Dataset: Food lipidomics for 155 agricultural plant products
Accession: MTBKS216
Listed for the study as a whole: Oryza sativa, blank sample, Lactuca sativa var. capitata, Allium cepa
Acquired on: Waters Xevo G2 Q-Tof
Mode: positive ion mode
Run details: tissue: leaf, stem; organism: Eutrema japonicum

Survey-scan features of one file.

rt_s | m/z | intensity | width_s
3 | 146.983 | 3.6e2 | 3
4 | 144.983 | 3.8e2 | 5
4 | 197.005 | 5.7e2 | 2
4 | 149.025 | 2.8e2 | 3
6 | 171.148 | 8.3e2 | 5
6 | 144.979 | 5.4e2 | 2
7 | 170.129 | 6.2e2 | 2
8 | 118.088 | 2.8e2 | 2
8 | 171.145 | 5.9e2 | 2
9 | 147.931 | 7.6e2 | 8
9 | 182.987 | 5.2e2 | 2
10 | 149.930 | 6.6e2 | 7
10 | 147.936 | 4.5e2 | 3
10 | 144.983 | 4.5e2 | 6
10 | 188.958 | 7.0e2 | 8
11 | 197.000 | 4.6e2 | 6
12 | 188.960 | 6.4e2 | 4
12 | 155.977 | 2.9e2 | 3
13 | 171.152 | 7.8e2 | 2
13 | 595.161 | 3.6e2 | 5
13 | 144.987 | 3.2e2 | 2
14 | 190.954 | 3.2e2 | 5
14 | 325.113 | 6.6e2 | 5
14 | 611.155 | 3.2e2 | 2
14 | 224.078 | 1.3e3 | 1
14 | 180.084 | 7.5e2 | 5
14 | 264.160 | 6.5e2 | 9
14 | 163.061 | 6.2e2 | 5
14 | 999.255 | 5.1e2 | 5
14 | 217.070 | 4.3e2 | 1
14 | 542.002 | 4.3e2 | 3
14 | 178.125 | 7.6e2 | 5
14 | 758.250 | 6.4e2 | 7
14 | 370.126 | 6.3e2 | 3
14 | 198.097 | 4.3e2 | 5
14 | 151.094 | 3.6e2 | 5
15 | 118.086 | 1.1e3 | 4
15 | 595.172 | 1.0e3 | 7
15 | 321.134 | 4.5e2 | 4
15 | 151.100 | 3.7e2 | 3
16 | 131.050 | 1.0e3 | 6
16 | 463.124 | 8.4e2 | 7
16 | 290.087 | 7.8e2 | 6
16 | 180.108 | 3.0e2 | 5
18 | 132.081 | 1.0e3 | 8
18 | 166.086 | 9.7e2 | 11
18 | 146.060 | 9.5e2 | 17
18 | 188.070 | 7.8e2 | 8
18 | 196.043 | 7.0e2 | 6
18 | 138.092 | 6.9e2 | 12
18 | 119.049 | 5.0e2 | 6
18 | 162.092 | 3.8e2 | 13
21 | 125.041 | 4.6e2 | 10
23 | 311.966 | 1.3e3 | 10
25 | 161.098 | 1.3e3 | 9
25 | 242.059 | 6.1e2 | 12
25 | 249.014 | 6.1e2 | 8
25 | 123.105 | 5.0e2 | 9
25 | 130.072 | 3.0e2 | 7
27 | 140.107 | 1.3e3 | 10
27 | 146.058 | 4.9e2 | 17
27 | 182.983 | 3.4e2 | 12
28 | 272.029 | 4.1e2 | 11
28 | 281.049 | 3.7e2 | 7
28 | 265.057 | 3.5e2 | 9
28 | 169.128 | 3.2e2 | 5
28 | 299.946 | 2.8e2 | 9
29 | 641.019 | 7.0e2 | 5
29 | 228.192 | 5.4e2 | 3
29 | 265.046 | 3.8e2 | 7
29 | 238.036 | 3.3e2 | 13
30 | 639.010 | 7.5e2 | 7
31 | 536.987 | 4.2e2 | 6
31 | 362.090 | 3.3e2 | 3
31 | 161.080 | 6.3e2 | 11
31 | 176.069 | 4.8e2 | 2
31 | 279.077 | 4.1e2 | 4
31 | 684.979 | 3.0e2 | 1
32 | 263.028 | 6.6e2 | 9
32 | 200.192 | 6.6e2 | 2
32 | 181.122 | 5.5e2 | 6
32 | 268.191 | 4.9e2 | 4
32 | 362.081 | 4.5e2 | 4
32 | 158.151 | 3.5e2 | 2
32 | 190.958 | 7.4e2 | 3
32 | 364.082 | 6.7e2 | 7
32 | 639.015 | 6.0e2 | 2
32 | 589.112 | 5.6e2 | 7
32 | 640.993 | 4.1e2 | 4
32 | 250.028 | 2.9e2 | 4
33 | 291.195 | 6.4e2 | 2
33 | 305.131 | 5.5e2 | 3
33 | 538.996 | 3.3e2 | 5
33 | 149.931 | 6.3e2 | 3
33 | 364.075 | 6.1e2 | 2
33 | 249.207 | 1.0e3 | 7
33 | 535.198 | 4.4e2 | 3
33 | 199.135 | 3.0e2 | 1
33 | 321.060 | 3.0e2 | 2
33 | 247.057 | 6.5e2 | 1
33 | 207.065 | 5.5e2 | 2
33 | 173.154 | 3.9e2 | 3
33 | 130.068 | 3.6e2 | 2
33 | 146.983 | 2.9e2 | 2
34 | 267.183 | 8.9e2 | 6
34 | 155.974 | 3.9e2 | 2
34 | 296.058 | 7.8e2 | 1
34 | 537.210 | 3.9e2 | 4
34 | 188.953 | 3.9e2 | 3
34 | 147.929 | 6.7e2 | 4
34 | 182.985 | 4.2e2 | 5
34 | 379.919 | 3.3e2 | 2
35 | 374.968 | 2.8e2 | 3
35 | 374.951 | 4.9e2 | 2
36 | 200.058 | 5.7e2 | 7
36 | 220.090 | 4.6e2 | 7
36 | 234.020 | 4.0e2 | 4
36 | 149.024 | 3.2e2 | 16
37 | 216.037 | 6.1e2 | 3
37 | 234.025 | 3.5e2 | 3
38 | 197.001 | 8.5e2 | 10
39 | 269.201 | 1.2e3 | 11
39 | 161.082 | 4.5e2 | 6
39 | 219.056 | 2.9e2 | 6
39 | 169.128 | 3.7e2 | 5
40 | 318.300 | 7.3e2 | 6
41 | 275.280 | 4.3e2 | 7
42 | 319.143 | 3.3e2 | 5
43 | 188.958 | 6.9e2 | 22
44 | 630.951 | 6.6e2 | 7
44 | 632.952 | 6.4e2 | 7
44 | 190.962 | 5.3e2 | 6
44 | 305.132 | 3.5e2 | 8
45 | 236.045 | 5.8e2 | 9
47 | 269.198 | 1.2e3 | 10
47 | 191.038 | 5.0e2 | 9
47 | 155.975 | 3.3e2 | 6
47 | 163.037 | 8.3e2 | 6
47 | 160.070 | 3.6e2 | 13
47 | 182.981 | 2.9e2 | 5
48 | 187.032 | 7.0e2 | 9
50 | 147.932 | 8.4e2 | 10
51 | 288.290 | 1.0e3 | 6
51 | 197.002 | 7.8e2 | 3
51 | 199.166 | 3.5e2 | 6
52 | 149.027 | 3.2e2 | 4
52 | 206.065 | 6.1e2 | 2
52 | 264.036 | 8.2e2 | 2
52 | 293.212 | 4.5e2 | 5
52 | 402.934 | 1.1e3 | 3
53 | 400.943 | 5.6e2 | 2
53 | 160.075 | 1.1e3 | 14
53 | 543.062 | 3.6e2 | 3
53 | 147.929 | 8.0e2 | 3
53 | 128.110 | 3.3e2 | 4
53 | 169.133 | 3.2e2 | 3
54 | 149.932 | 8.1e2 | 13
54 | 182.978 | 4.0e2 | 1
54 | 190.962 | 3.7e2 | 3
55 | 288.289 | 7.2e2 | 3
55 | 196.999 | 4.4e2 | 3
55 | 432.944 | 4.2e2 | 2
55 | 296.059 | 2.8e2 | 2
55 | 199.174 | 4.7e2 | 2
55 | 182.987 | 4.2e2 | 1
55 | 170.135 | 3.1e2 | 1
55 | 293.203 | 7.6e2 | 2
55 | 144.985 | 3.3e2 | 2
56 | 295.057 | 7.0e2 | 3
56 | 264.030 | 4.5e2 | 3
56 | 403.950 | 4.3e2 | 1
56 | 130.067 | 4.2e2 | 5
56 | 589.113 | 3.9e2 | 3
56 | 162.042 | 3.0e2 | 2
56 | 432.937 | 3.0e2 | 2
56 | 251.193 | 3.0e2 | 3
56 | 228.168 | 6.6e2 | 5
56 | 432.953 | 3.9e2 | 4
56 | 130.063 | 3.9e2 | 4
56 | 190.958 | 7.5e2 | 1
56 | 206.067 | 8.9e2 | 7
56 | 402.941 | 8.6e2 | 2
56 | 147.932 | 7.5e2 | 11
56 | 400.931 | 5.1e2 | 3
56 | 155.974 | 4.3e2 | 3
57 | 452.327 | 6.2e2 | 4
57 | 301.210 | 3.1e2 | 4
57 | 217.106 | 3.2e2 | 2
57 | 182.121 | 2.8e2 | 2
57 | 170.131 | 4.3e2 | 2
57 | 458.282 | 3.7e2 | 2
58 | 295.051 | 9.9e2 | 1
58 | 199.170 | 4.8e2 | 2
58 | 309.213 | 2.9e2 | 1
59 | 458.271 | 3.0e2 | 4
59 | 206.073 | 7.5e2 | 2
59 | 190.081 | 5.3e2 | 2
59 | 182.987 | 2.9e2 | 2
59 | 221.118 | 8.9e2 | 3
60 | 325.238 | 3.5e2 | 1
